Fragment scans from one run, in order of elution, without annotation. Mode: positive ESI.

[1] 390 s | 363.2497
  Peak m/z      Abund
   85.1065        791
   89.0586        673
  223.2122        742
  243.1232        643
  277.2081        593
  283.2598        801
  293.2078        564
  300.1337        652
  361.2298        999
  361.2730        662

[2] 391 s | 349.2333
  Peak m/z      Abund
  173.1340        182
  285.1134         93
  291.1502         86
  306.2435        105
  307.0670         91
  332.1537         88
  335.7101        143
  347.2244        241
  347.2612        277
  349.2317        999

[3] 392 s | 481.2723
  Peak m/z      Abund
  133.0840        105
  158.1105         71
  177.1092         81
  183.0604         83
  215.1708         98
  227.1651         90
  283.1588         89
  399.3053        999
  400.3125        214
  427.1764         75

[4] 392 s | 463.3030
  Peak m/z      Abund
   89.0575        283
  153.0989        162
  179.1153        132
  252.1945        128
  279.2249        126
  301.2187        156
  337.1621        166
  373.7332        179
  461.2909        313
  463.2981        999

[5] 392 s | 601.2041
  Peak m/z      Abund
  233.0775        122
  265.2487         57
  283.2607        180
  299.2461         63
  345.2362         54
  363.2339         55
  381.0836        103
  479.1545         43
  599.3595         53
  601.2038        999

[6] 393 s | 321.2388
  Peak m/z      Abund
  123.0823         29
  192.1384         31
  193.0704         42
  199.1651         28
  211.2068         43
  267.2165         29
  285.2356         32
  304.1203         36
  319.2242        463
  321.2388        999

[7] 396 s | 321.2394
  Peak m/z      Abund
   97.1014         52
  163.1037         84
  185.1241         43
  187.1478         72
  215.0414         50
  287.2191         47
  299.1264        176
  305.2434        195
  319.2231        284
  321.2359        999

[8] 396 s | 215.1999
  Peak m/z      Abund
   85.1014        152
  117.0938         44
  123.0711        111
  123.1197         90
  145.1128         64
  172.9616         49
  195.1767        114
  215.2032        999

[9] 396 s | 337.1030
  Peak m/z      Abund
  105.0284         54
  175.1373         67
  213.0335         72
  249.1124         67
  285.1826         60
  291.1911         53
  317.2326         56
  335.2404         59
  335.2669         86
  337.1033        999

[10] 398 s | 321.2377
  Peak m/z      Abund
  105.0745        299
  165.1245        252
  175.1497        416
  193.1563        274
  199.1474        292
  237.1786        235
  241.2164        270
  269.2252        260
  301.2396        217
  305.2427        999

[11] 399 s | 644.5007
  Peak m/z      Abund
   89.0608        133
  133.0818        142
  136.0978         54
  177.1060        160
  257.2423         97
  451.3228         61
  583.4402        155
  627.4506        188
  641.4821        123
  644.4960        999

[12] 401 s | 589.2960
  Peak m/z      Abund
  109.0911        183
  113.1307        281
  165.1299        173
  177.1098        255
  221.1448        208
  421.3743        208
  455.7870        185
  509.4174        999
  510.3993        238
  571.3892        213

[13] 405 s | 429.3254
  Peak m/z      Abund
   95.0902        124
  162.1333        124
  179.0918        126
  215.0337        184
  324.3327        171
  325.3282        257
  411.4062        122
  427.1665        128
  427.2129        999
  427.2640        233

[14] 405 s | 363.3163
  Peak m/z      Abund
   89.0616        338
  107.0735        313
  107.0882        442
  133.0862        482
  135.1121        403
  191.0974        259
  195.1239        999
  217.0497        298
  223.1478        253
  257.2556        263

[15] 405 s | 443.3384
  Peak m/z      Abund
  147.0989         55
  175.1547         59
  187.1710         47
  198.0825         43
  198.1765         48
  299.2696         63
  323.3026         56
  359.2561         48
  441.3732         63
  443.3391        999

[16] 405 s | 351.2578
  Peak m/z      Abund
  108.0489         50
  121.1092         60
  151.1175         54
  183.1165         49
  192.1476         51
  207.1355         49
  309.1743         58
  333.3095         43
  348.7429         38
  351.2556        999

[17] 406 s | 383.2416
  Peak m/z      Abund
   90.0572        202
  107.0684        999
  108.0729        173
  236.1304        185
  239.2352        319
  287.1794        246
  293.1305        176
  322.2723        220
  323.1387        167
  324.3244        185

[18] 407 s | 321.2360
  Peak m/z      Abund
  145.0883        547
  146.0928        452
  196.1153        490
  209.2232        650
  219.1521        424
  299.2220        462
  303.1698        452
  303.1968        999
  305.2420        547
  319.1750        481

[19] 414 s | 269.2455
  Peak m/z      Abund
   97.1061        166
  111.1148        190
  135.1205        144
  163.1501        202
  171.1348        191
  211.2051        185
  219.2050        285
  229.2247        410
  230.2181        226
  237.2224        999

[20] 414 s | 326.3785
  Peak m/z      Abund
   97.0676         49
  161.1288         43
  209.1954         42
  261.0405         42
  263.2478         40
  271.2437         43
  289.2472         92
  307.2586        129
  308.2711        158
  326.3822        999

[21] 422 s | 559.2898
  Peak m/z      Abund
  391.2818          7
  439.3429         34
  440.3527         12
  479.3356         13
  559.2924        999

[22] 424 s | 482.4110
  Peak m/z      Abund
   89.0576        110
  133.0844        201
  177.1125        168
  221.1368         80
  255.2366         86
  271.2667         60
  283.1727        146
  465.3784        999
  466.3844        356
  467.3908         69

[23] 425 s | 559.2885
  Peak m/z      Abund
   89.0568         55
  127.1461         45
  177.1094         52
  283.1758         71
  391.3575         48
  435.3314         54
  479.3856        360
  480.3978        127
  481.3802         48
  559.2853        999

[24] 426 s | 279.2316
  Peak m/z      Abund
   91.0471        246
  124.1297        236
  135.1160        319
  151.1346        319
  175.1491        274
  195.1351        558
  219.1996        322
  243.1976        444
  243.2220        335
  261.2123        999

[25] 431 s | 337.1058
  Peak m/z      Abund
  107.0964         51
  137.1263         47
  226.2213         44
  251.2163         49
  296.1411         47
  321.2821         65
  330.1915         45
  335.2188        120
  335.2595        345
  337.1086        999

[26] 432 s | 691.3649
  Peak m/z      Abund
  239.1709         45
  307.1368         61
  371.2926         45
  395.1974         50
  441.2334         49
  571.4056        132
  572.4246         47
  611.5433         52
  689.4351         88
  691.3558        999

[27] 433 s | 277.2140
  Peak m/z      Abund
  120.0409        117
  138.0546        126
  139.0532         56
  161.1425         57
  205.1699         54
  236.0521         52
  237.0709         79
  237.2272         69
  241.0247         63
  277.2120        999

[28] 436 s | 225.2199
  Peak m/z      Abund
   81.0679        262
   95.0824        999
   97.0976        566
  109.0963        417
  110.1015        381
  123.1201        524
  125.1350        295
  137.1304        393
  207.2146        548
  225.2179        545

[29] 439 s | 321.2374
  Peak m/z      Abund
  189.1219         59
  207.1484         52
  217.1390         84
  259.2061         64
  263.2353         67
  277.2144        367
  291.1866         76
  305.2480         53
  319.2219         84
  321.2358        999

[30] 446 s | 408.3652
  Peak m/z      Abund
   89.0574         63
  133.0899         97
  151.1177         49
  184.0934         41
  195.1213        236
  347.3163         68
  348.3322        116
  391.3375        999
  392.3420        317
  393.3364         44

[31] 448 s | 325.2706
  Peak m/z      Abund
   97.0524        587
  137.1342        656
  175.1069        647
  219.1909        754
  220.1375        607
  233.2219        637
  263.2351        666
  280.2296        999
  311.2918        568
  323.1339        930

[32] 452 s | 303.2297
  Peak m/z      Abund
   95.0837        256
  169.0886        130
  175.2281         69
  243.1689         54
  251.1117        145
  285.2546        214
  301.1613         61
  301.2104        122
  303.2274        999

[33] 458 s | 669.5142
  Peak m/z      Abund
   89.0581        202
  177.1130        500
  221.1400        144
  283.2624        345
  343.3283        245
  353.2006        131
  397.2352        136
  459.2905        283
  667.4565        134
  669.5206        999

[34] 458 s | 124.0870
  Peak m/z      Abund
  123.0873         75
  123.1046         57
  123.9586        129
  124.0445         83
  124.0863        999

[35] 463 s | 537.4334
  Peak m/z      Abund
   89.0681        282
  133.0843        999
  177.1204        334
  223.0665        595
  285.0107        396
  327.2046        668
  355.0587        344
  371.0943        419
  535.3316        340
  535.3776        449

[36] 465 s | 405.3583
  Peak m/z      Abund
   89.0562        436
   99.1143         59
  133.0835        348
  134.1042         57
  177.1066        382
  178.1100        103
  195.1177        999
  196.1239        173
  299.2974         86
  361.3203         61

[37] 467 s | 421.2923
  Peak m/z      Abund
   97.0675         27
  151.1025         26
  195.1136         47
  195.1324         62
  279.1190         33
  361.3365         43
  405.3478        119
  406.3461         38
  419.2643         34
  421.2863        999

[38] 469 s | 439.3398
  Peak m/z      Abund
  177.0910         48
  197.0857         35
  201.1649         37
  236.1355         40
  293.2213         38
  437.1883         36
  437.2372        137
  437.3189         48
  437.3685         40
  439.3457        999

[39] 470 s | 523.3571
  Peak m/z      Abund
  189.0708         84
  197.0635         91
  203.1805        102
  208.1353         84
  283.2290         86
  455.4289         76
  521.3524        264
  521.3889        220
  521.4418         73
  523.3535        999

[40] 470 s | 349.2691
  Peak m/z      Abund
   87.0419        823
  208.0673        768
  221.2289        611
  228.1484        685
  235.1033        426
  257.1039        694
  260.1200        657
  291.1157        999
  347.2137        370
  347.2647        722

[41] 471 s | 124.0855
  Peak m/z      Abund
   84.0566        104
  114.9804         87
  124.0837        999

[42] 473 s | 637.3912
  Peak m/z      Abund
   97.0930        120
  247.2038        121
  279.1794        120
  295.1463        122
  297.3325        129
  634.3725        190
  634.4211        152
  635.4034        215
  635.5027        176
  637.3901        999

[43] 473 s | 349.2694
  Peak m/z      Abund
  118.0823        692
  175.0352        450
  207.1832        692
  237.1072        428
  240.1399        999
  249.1438        648
  291.1011        527
  291.1254        615
  305.2441        538
  345.2336        900

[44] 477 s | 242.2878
  Peak m/z      Abund
   85.0999        534
  154.1365        372
  215.1965        999

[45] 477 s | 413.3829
  Peak m/z      Abund
  105.0805        439
  159.1177        313
  161.1459        222
  285.3055        266
  395.3582        476
  396.3645        229
  397.4205        366
  411.2304        291
  411.3182        332
  413.3788        999

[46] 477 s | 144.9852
  Peak m/z      Abund
  103.9545         45
  121.9684        999
  121.9818        902
  122.0666         52
  131.9513        165
  131.9706        444

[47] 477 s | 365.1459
  Peak m/z      Abund
  111.1233        637
  145.0929        761
  149.0434        874
  159.1329        849
  183.0805        799
  196.1207        674
  345.3024        799
  349.2967        749
  363.1621        999
  363.3078        774

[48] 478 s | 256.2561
  Peak m/z      Abund
   84.0821          8
  109.1185         16
  110.1208          7
  111.1174         10
  125.0977          7
  197.1211          7
  231.0994          9
  238.2565         12
  238.2748          9
  256.2590        999

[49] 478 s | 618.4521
  Peak m/z      Abund
  137.1507        119
  147.1139        138
  317.1417        118
  317.1691        174
  361.2040        115
  540.0149        158
  615.3804        170
  616.3755        143
  616.4034        137
  618.4564        999

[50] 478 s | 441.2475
  Peak m/z      Abund
   97.0913         75
  123.1211         81
  155.0617         85
  164.1369         88
  165.0996         67
  176.1180         79
  182.0954         65
  199.1436         82
  439.2849        210
  441.2481        999

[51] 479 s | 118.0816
  Peak m/z      Abund
   88.5463        999

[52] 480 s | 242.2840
  Peak m/z      Abund
  183.0836        999
  215.2098        756
  216.2164        131

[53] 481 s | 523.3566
  Peak m/z      Abund
  117.1075         13
  133.0794         18
  195.1219         13
  213.1346         12
  505.3652         13
  507.3770         25
  507.4173         43
  521.3063         16
  521.3464         53
  523.3519        999

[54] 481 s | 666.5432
  Peak m/z      Abund
  145.1166        999
  237.1253        188
  289.2081        265
  289.2364        217
  289.2726        372
  505.3784        166
  649.4689        362
  650.5197        289
  663.4492        202
  664.4882        177

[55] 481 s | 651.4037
  Peak m/z      Abund
  117.0817        353
  145.1163        999
  145.1499        422
  175.1256        380
  176.1601        211
  291.1840        211
  301.0844        214
  385.1562        232
  648.3833        278
  649.4360        278

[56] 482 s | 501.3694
  Peak m/z      Abund
  101.0562        163
  269.2192        190
  340.1776        167
  498.3551        208
  499.2285        454
  499.2604        483
  499.2980        195
  499.3742        999
  499.4285        447
  499.4888        269

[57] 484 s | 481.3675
  Peak m/z      Abund
   93.0596        480
   95.0759        480
  137.0581        610
  193.0710        597
  230.1040        480
  423.2218        480
  463.4012        500
  464.4292        474
  479.2642        616
  479.3916        999

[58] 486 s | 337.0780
  Peak m/z      Abund
   93.0538        495
  111.1188        628
  195.1155        644
  223.1388        528
  254.2715        520
  257.1986        545
  317.2270        603
  335.1617        677
  335.2151        611
  335.2597        999

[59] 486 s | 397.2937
  Peak m/z      Abund
  125.1278        999
  188.1060        746
  239.2095        689
  267.1072        689
  293.1645        597
  361.2747        781
  379.2986        735
  395.1859        976
  395.3232        620
  395.3707        654

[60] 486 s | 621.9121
  Peak m/z      Abund
   87.0511        386
  269.9228        724
  274.9171        510
  290.9021        514
  311.2731        999
  351.9504        391
  393.9324        349
  539.9633        925
  557.9664        382
  619.4247        432

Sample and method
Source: Homo sapiens
Acquired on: maXis
Preparation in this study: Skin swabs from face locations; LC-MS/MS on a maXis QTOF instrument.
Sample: treatment: no cleanser (washout, water only); material: facial skin swab; time: end of washout, week 4
Project: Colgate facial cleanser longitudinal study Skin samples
